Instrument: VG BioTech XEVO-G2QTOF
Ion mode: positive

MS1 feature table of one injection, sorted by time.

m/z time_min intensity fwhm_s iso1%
140.996 10.77 1.5e2 2 -
156.987 10.77 1.4e2 2 -
449.095 10.77 1.5e2 3 -
142.124 10.77 2.4e2 2 -
186.980 10.78 2.1e2 2 -
149.928 10.78 1.8e2 5 -
90.508 10.78 1.4e2 4 -
195.996 10.79 1.4e2 3 -
255.236 10.83 2.9e2 4 -
253.215 10.83 1.8e2 4 -
407.336 10.83 1.2e2 4 -
524.372 10.83 2.0e2 5 -
149.022 10.84 2.7e2 1 -
319.280 10.84 1.8e2 3 -
482.401 10.85 1.8e2 4 -
275.256 10.85 1.7e2 6 -
284.264 10.86 4.3e2 5 -
381.082 10.86 3.3e2 2 18
263.238 10.86 2.0e2 3 -
421.358 10.86 1.7e2 1 -
280.263 10.86 3.6e2 3 -
509.404 10.86 3.3e2 8 -
177.051 10.86 2.0e2 3 -
182.960 10.86 2.0e2 2 -
187.128 10.86 1.8e2 4 -
393.057 10.86 1.3e2 4 -
449.102 10.87 5.8e2 5 -
297.245 10.87 4.0e2 5 -
255.232 10.87 3.9e2 7 -
227.200 10.87 3.6e2 11 -
142.125 10.87 2.7e2 3 -
226.179 10.87 1.9e2 3 -
299.250 10.87 1.8e2 2 -
295.230 10.87 1.7e2 4 -
317.215 10.87 1.5e2 4 -
97.102 10.87 1.4e2 8 -
263.229 10.88 3.1e2 3 -
482.413 10.88 2.6e2 3 -
570.459 10.88 2.4e2 10 -
241.216 10.88 1.9e2 4 -
547.381 10.88 1.9e2 3 -
317.199 10.88 1.8e2 4 -
483.405 10.88 1.5e2 11 -
251.051 10.88 1.5e2 2 -
570.589 10.88 3.8e2 3 40
163.039 10.88 3.2e2 10 -
600.423 10.88 1.8e2 2 -
137.132 10.88 1.6e2 18 -
443.341 10.88 1.4e2 3 -
249.255 10.89 5.5e2 11 -
591.389 10.89 5.0e2 9 -
547.356 10.89 4.2e2 9 -
251.184 10.89 2.1e2 4 -
600.399 10.89 2.1e2 6 -
259.205 10.89 1.7e2 4 -
285.270 10.89 1.6e2 7 -
319.288 10.89 1.4e2 4 -
81.069 10.89 1.3e2 5 -
608.261 10.90 6.1e2 3 -
265.256 10.90 3.1e2 5 -
631.410 10.90 2.9e2 6 -
299.259 10.90 2.6e2 9 -
378.354 10.90 2.5e2 4 -
658.515 10.90 2.4e2 5 -
167.106 10.90 1.8e2 6 -
466.410 10.90 1.8e2 15 38
431.351 10.90 1.6e2 6 -
223.063 10.90 1.4e2 4 -
421.350 10.91 5.3e2 3 36
153.128 10.91 5.2e2 9 -
123.115 10.91 1.8e2 9 -
658.507 10.91 1.7e2 8 -
635.414 10.92 4.4e2 9 -
109.100 10.92 3.9e2 2 -
616.409 10.92 3.3e2 6 -
679.438 10.92 3.2e2 14 -
606.260 10.92 3.2e2 6 -
702.535 10.92 2.9e2 3 -
411.218 10.92 2.8e2 6 -
723.469 10.92 2.4e2 5 -
182.963 10.92 1.8e2 8 -
636.406 10.92 1.5e2 8 -
460.314 10.92 1.4e2 4 -
655.381 10.92 1.3e2 9 -
139.109 10.92 1.3e2 6 -
110.019 10.93 5.1e2 6 -
435.290 10.93 4.9e2 4 -
163.109 10.93 3.2e2 7 -
633.415 10.93 3.0e2 7 -
352.326 10.93 3.0e2 6 -
422.380 10.93 2.9e2 6 -
317.209 10.93 2.8e2 7 -
378.327 10.93 2.6e2 7 -
510.439 10.93 1.9e2 6 -
315.190 10.93 1.4e2 7 -
173.131 10.93 1.3e2 10 -
129.054 10.93 1.2e2 5 -
279.231 10.94 5.7e2 16 -
616.401 10.94 5.6e2 9 28
526.429 10.94 4.6e2 11 -
415.284 10.94 4.5e2 13 40
617.417 10.94 4.3e2 8 -
614.478 10.94 2.5e2 9 -
592.382 10.94 2.3e2 6 -
289.180 10.94 2.0e2 7 -
235.134 10.94 2.0e2 22 -
293.210 10.94 1.9e2 12 -
473.311 10.94 1.7e2 7 -
438.381 10.97 5.2e2 8 -
282.247 10.97 3.5e2 7 -
128.108 10.97 2.8e2 9 -
182.985 10.97 2.5e2 15 -
163.041 10.97 2.1e2 8 -
195.125 10.97 2.0e2 8 -
394.354 10.97 1.8e2 10 -
151.097 10.97 1.5e2 10 -
482.406 10.99 4.8e2 7 -
653.269 10.99 3.9e2 3 -
135.080 10.99 2.3e2 9 -
239.147 10.99 1.6e2 12 -
659.508 10.99 1.3e2 6 -
179.069 11.00 4.6e2 5 -
333.305 11.00 3.4e2 11 -
549.165 11.00 2.7e2 3 -
187.126 11.00 2.6e2 5 -
142.094 11.00 2.3e2 15 -
115.074 11.00 1.7e2 3 -
239.236 11.00 1.6e2 5 -
241.217 11.00 1.6e2 8 -
409.164 11.00 1.5e2 11 -
638.271 11.01 5.2e2 4 -
236.142 11.01 3.0e2 16 -
136.021 11.01 2.6e2 9 -
269.245 11.01 2.0e2 7 -
100.073 11.01 1.3e2 8 -
738.237 11.03 3.0e2 4 -
245.120 11.03 2.4e2 5 -
170.097 11.03 2.3e2 5 -
142.099 11.03 2.1e2 9 -
235.179 11.04 3.4e2 13 -
391.284 11.04 3.3e2 18 -
611.329 11.04 3.1e2 8 -
279.089 11.04 2.5e2 12 -
591.400 11.04 2.3e2 7 -
658.530 11.04 1.3e2 11 -
189.961 11.06 2.2e2 11 -
198.149 11.06 1.8e2 12 -
525.235 11.06 1.7e2 7 -
255.209 11.06 1.4e2 9 -
598.638 11.06 1.3e2 5 -
187.133 11.06 1.3e2 9 -
135.114 11.06 1.3e2 14 -
615.396 11.07 3.8e2 11 -
140.106 11.07 3.1e2 15 -
293.214 11.07 2.8e2 7 -
100.076 11.07 2.5e2 6 -
590.391 11.07 2.3e2 6 -
746.564 11.07 1.7e2 7 -
158.152 11.07 1.6e2 8 -
343.230 11.07 1.3e2 13 -
625.280 11.11 3.0e2 12 -
242.284 11.11 2.8e2 11 -
151.094 11.11 1.4e2 11 -
146.980 11.13 5.9e2 15 -
226.183 11.13 4.7e2 8 -
130.158 11.13 4.4e2 6 -
207.159 11.13 3.9e2 23 -
111.021 11.13 3.3e2 11 -
609.297 11.13 2.0e2 8 -
103.954 11.13 2.0e2 8 -
184.131 11.13 1.9e2 8 -
102.072 11.13 1.3e2 14 -
282.221 11.14 5.9e2 6 -
236.139 11.14 2.8e2 16 -
347.186 11.14 1.8e2 14 -
489.313 11.14 1.6e2 11 -
335.193 11.15 2.6e2 7 -
391.276 11.15 2.0e2 9 -
825.524 11.15 1.4e2 11 -
103.130 11.17 1.4e2 18 -
625.272 11.19 4.4e2 11 -
637.241 11.19 3.2e2 5 -
649.418 11.19 2.4e2 7 -
256.260 11.19 2.3e2 6 -
781.498 11.19 2.3e2 6 -
235.177 11.20 4.0e2 13 -
632.245 11.20 3.4e2 6 -
590.251 11.20 2.6e2 7 -
605.391 11.20 1.5e2 8 -
181.122 11.24 4.2e2 9 -
600.405 11.24 2.2e2 10 -
124.084 11.24 2.2e2 9 -
391.343 11.24 1.8e2 6 -
661.426 11.24 1.8e2 17 -
605.402 11.24 1.7e2 10 -
143.125 11.24 1.7e2 9 -
200.164 11.25 3.5e2 12 -
473.321 11.25 2.0e2 7 -
353.217 11.25 1.7e2 7 -
86.080 11.25 1.6e2 11 -
